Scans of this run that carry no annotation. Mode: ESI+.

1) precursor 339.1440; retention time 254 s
173.0960, 57; 201.0910, 53; 215.1071, 67; 229.1222, 46; 233.1162, 45;
243.1021, 48; 257.1176, 52; 261.1153, 51; 262.1083, 43; 275.1292, 74;
303.1251, 57; 307.1290, 100; 321.1396, 98; 322.1298, 64

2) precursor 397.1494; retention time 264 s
215.1073, 53; 227.1073, 58; 241.1234, 45; 245.1178, 47; 273.1132, 60;
287.1288, 53; 301.1081, 59; 315.1238, 66; 319.1200, 60; 333.1341, 71;
361.1244, 54; 365.1289, 51; 379.1385, 85; 397.1540, 100

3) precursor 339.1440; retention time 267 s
173.0962, 53; 189.0914, 54; 201.0905, 60; 215.1068, 66; 229.1226, 54;
261.1149, 59; 262.1074, 53; 275.1294, 77; 289.1163, 54; 303.1244, 61;
303.1605, 57; 307.1278, 84; 321.1376, 100; 322.1293, 58

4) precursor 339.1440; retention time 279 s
157.1010, 49; 173.0962, 65; 187.1116, 50; 201.0909, 74; 215.1066, 68;
229.1224, 54; 233.1165, 61; 257.1181, 55; 261.1138, 58; 275.1284, 82;
303.1237, 61; 307.1286, 100; 321.1387, 97; 322.1300, 56

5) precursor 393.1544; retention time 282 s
227.1074, 49; 241.1239, 33; 255.1018, 30; 269.1177, 29; 283.1328, 39;
287.1288, 39; 301.1446, 30; 315.1248, 40; 329.1393, 42; 347.1516, 43;
357.1307, 35; 361.1344, 47; 375.1482, 71; 393.1594, 100

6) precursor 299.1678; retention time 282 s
81.0700, 24; 93.0699, 20; 95.0856, 21; 107.0856, 24; 123.1170, 21;
135.0803, 21; 147.0807, 18; 151.0757, 17; 173.1327, 22; 175.0755, 24;
179.0705, 18; 193.0857, 24; 221.0810, 28; 299.1676, 100

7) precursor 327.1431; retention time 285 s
100.1121, 10; 147.0806, 5; 161.0966, 6; 175.1118, 6; 189.0910, 10;
203.1067, 8; 221.1167, 6; 231.1015, 10; 235.0960, 6; 249.1117, 10;
263.1277, 6; 291.1226, 8; 309.1329, 7; 327.1409, 100

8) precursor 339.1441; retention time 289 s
173.0958, 54; 187.1117, 48; 201.0910, 56; 215.1070, 79; 229.1221, 46;
233.1169, 57; 243.1007, 51; 261.1139, 69; 272.0924, 51; 275.1289, 74;
303.1232, 60; 307.1271, 78; 321.1354, 100; 339.1479, 99

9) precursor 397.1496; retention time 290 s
173.0961, 77; 213.0919, 72; 215.1081, 79; 227.1073, 76; 245.1175, 83;
255.1021, 77; 273.1132, 96; 287.1288, 78; 301.1078, 99; 315.1238, 73;
333.1346, 93; 361.1266, 90; 365.1276, 95; 379.1343, 100

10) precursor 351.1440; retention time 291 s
161.0962, 67; 187.1124, 43; 199.1122, 48; 213.0907, 44; 227.1077, 63;
241.1230, 52; 245.1181, 62; 269.1178, 45; 273.1147, 47; 287.1291, 63;
305.1396, 52; 315.1237, 47; 319.1269, 97; 333.1375, 100

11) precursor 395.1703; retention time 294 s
97.0650, 97; 109.0649, 67; 211.1122, 66; 215.1063, 72; 271.1333, 76;
299.1283, 82; 303.1247, 63; 313.1440, 73; 317.1379, 68; 331.1548, 90;
359.1501, 87; 363.1570, 71; 377.1255, 71; 377.1656, 100

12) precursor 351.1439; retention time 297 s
157.1011, 28; 185.0964, 30; 199.1116, 29; 227.1069, 30; 245.1170, 33;
273.1140, 35; 287.1284, 53; 291.1263, 29; 305.0298, 33; 305.1397, 42;
315.1599, 28; 319.1261, 32; 333.1365, 56; 351.1468, 100

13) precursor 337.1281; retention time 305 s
159.1170, 31; 185.0965, 36; 189.0906, 32; 199.1117, 32; 203.1069, 34;
245.0919, 78; 245.1180, 31; 259.1324, 32; 273.1475, 32; 291.1266, 41;
301.1444, 44; 319.1227, 49; 319.1567, 50; 337.1317, 100

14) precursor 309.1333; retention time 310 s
157.1014, 44; 161.0962, 53; 185.0958, 43; 187.1118, 44; 189.0909, 63;
203.1056, 64; 217.0853, 50; 217.1221, 50; 231.1003, 68; 245.1174, 61;
263.1286, 56; 277.1153, 46; 291.1249, 81; 309.1355, 100

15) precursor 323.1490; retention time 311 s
119.0856, 36; 157.1014, 35; 189.0911, 36; 199.1117, 37; 203.1063, 46;
217.1222, 53; 231.1371, 37; 245.1169, 55; 259.1331, 55; 277.1443, 45;
287.1283, 40; 291.1328, 55; 305.1404, 58; 323.1533, 100

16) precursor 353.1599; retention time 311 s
115.0390, 89; 173.0962, 57; 187.1115, 62; 215.1067, 61; 229.1220, 60;
247.1323, 70; 257.1180, 51; 275.1292, 57; 289.1440, 77; 307.1550, 59;
317.1386, 78; 335.1127, 68; 335.1563, 78; 353.1628, 100

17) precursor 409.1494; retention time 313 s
211.1115, 38; 243.1012, 43; 243.1378, 38; 271.1330, 39; 285.1175, 39;
299.1280, 42; 303.1244, 39; 331.1186, 53; 331.1555, 36; 345.1332, 45;
373.1688, 38; 391.1323, 54; 391.1846, 45; 409.1444, 100

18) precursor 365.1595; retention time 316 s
164.0707, 42; 171.1171, 38; 199.1117, 38; 227.1069, 37; 241.1219, 37;
259.1333, 38; 287.1289, 39; 301.1441, 49; 305.1411, 33; 319.1549, 35;
329.1391, 37; 333.1424, 38; 347.1513, 54; 365.1625, 100

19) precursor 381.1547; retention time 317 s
105.0700, 82; 119.0857, 56; 215.1075, 45; 229.1228, 49; 257.1173, 63;
271.1335, 45; 285.1129, 55; 299.1288, 46; 303.1234, 65; 317.1389, 58;
345.1336, 63; 349.1364, 48; 363.1455, 76; 381.1572, 100

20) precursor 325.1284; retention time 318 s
145.1013, 45; 201.0916, 49; 205.0855, 47; 215.1067, 45; 219.1008, 65;
229.1222, 45; 233.1161, 48; 247.0946, 57; 261.1124, 45; 261.1495, 44;
289.1438, 48; 307.1190, 51; 307.1549, 60; 325.1264, 100

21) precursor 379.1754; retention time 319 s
173.0961, 45; 213.1272, 47; 227.1075, 45; 255.1382, 58; 273.1121, 46;
283.1335, 46; 287.1289, 47; 301.1443, 46; 315.1239, 48; 315.1599, 56;
343.1547, 62; 361.1259, 49; 361.1668, 72; 379.1797, 100

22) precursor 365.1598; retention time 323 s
171.1170, 34; 199.1118, 35; 203.1061, 34; 227.1077, 37; 241.1228, 56;
259.1314, 40; 273.1491, 37; 287.1284, 53; 301.1446, 63; 319.1555, 44;
329.1383, 46; 333.1395, 37; 347.1507, 75; 365.1626, 100

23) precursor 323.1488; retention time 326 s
185.0962, 35; 199.1116, 37; 203.1062, 42; 217.1221, 55; 227.1069, 36;
231.1012, 38; 231.1373, 36; 245.1166, 54; 259.1332, 53; 263.1255, 36;
277.1444, 40; 291.1326, 74; 305.1393, 77; 323.1522, 100

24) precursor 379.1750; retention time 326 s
187.1115, 35; 227.1069, 46; 241.1218, 43; 255.1000, 35; 255.1377, 47;
269.1177, 34; 273.1133, 37; 283.1329, 42; 301.1447, 37; 315.1595, 45;
343.1551, 44; 361.1231, 46; 361.1688, 73; 379.1780, 100

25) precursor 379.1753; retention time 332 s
213.1273, 40; 227.1073, 49; 241.1218, 53; 255.1009, 44; 255.1381, 45;
287.1286, 42; 301.1443, 56; 315.1595, 49; 333.1696, 40; 343.1542, 67;
347.1601, 45; 361.1250, 51; 361.1676, 74; 379.1779, 100

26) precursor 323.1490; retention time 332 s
157.1013, 54; 161.0964, 43; 175.1119, 42; 199.1118, 50; 203.1066, 60;
217.1223, 64; 245.1166, 64; 259.1332, 66; 277.1437, 59; 287.1283, 43;
291.1320, 60; 305.1396, 71; 305.1756, 53; 323.1513, 100

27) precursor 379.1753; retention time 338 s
199.1116, 50; 207.1574, 74; 227.1064, 52; 241.1229, 58; 255.1381, 67;
273.1141, 48; 283.1332, 61; 287.1289, 53; 301.1446, 54; 315.1595, 88;
343.1552, 58; 361.1265, 59; 361.1670, 89; 379.1781, 100

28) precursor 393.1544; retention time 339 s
227.1075, 31; 241.1218, 39; 255.1019, 34; 269.1172, 38; 287.1288, 31;
297.1118, 33; 301.1438, 31; 315.1231, 35; 329.1388, 45; 333.1337, 32;
347.1497, 31; 375.1410, 48; 375.1871, 36; 393.1507, 100

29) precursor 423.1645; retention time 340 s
99.0264, 58; 117.0102, 65; 119.0072, 48; 239.1074, 30; 257.1166, 28;
285.1122, 35; 299.1280, 33; 327.1230, 37; 327.1594, 28; 345.1336, 31;
359.1496, 33; 387.1389, 30; 405.1509, 47; 423.1622, 100

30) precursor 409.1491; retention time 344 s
157.1012, 86; 173.0965, 81; 215.1065, 79; 257.1162, 90; 285.1130, 76;
285.1487, 83; 303.1237, 73; 313.1439, 93; 327.1596, 85; 331.1180, 80;
345.1709, 76; 373.1645, 100; 391.1385, 93; 391.1812, 83

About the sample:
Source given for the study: environmental samples
Instrument: Q Exactive
Extract: solid phase extraction (PPL), methanol
Method: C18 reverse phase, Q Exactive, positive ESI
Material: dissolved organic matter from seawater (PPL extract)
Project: Lab ETNP 2017 and 2018
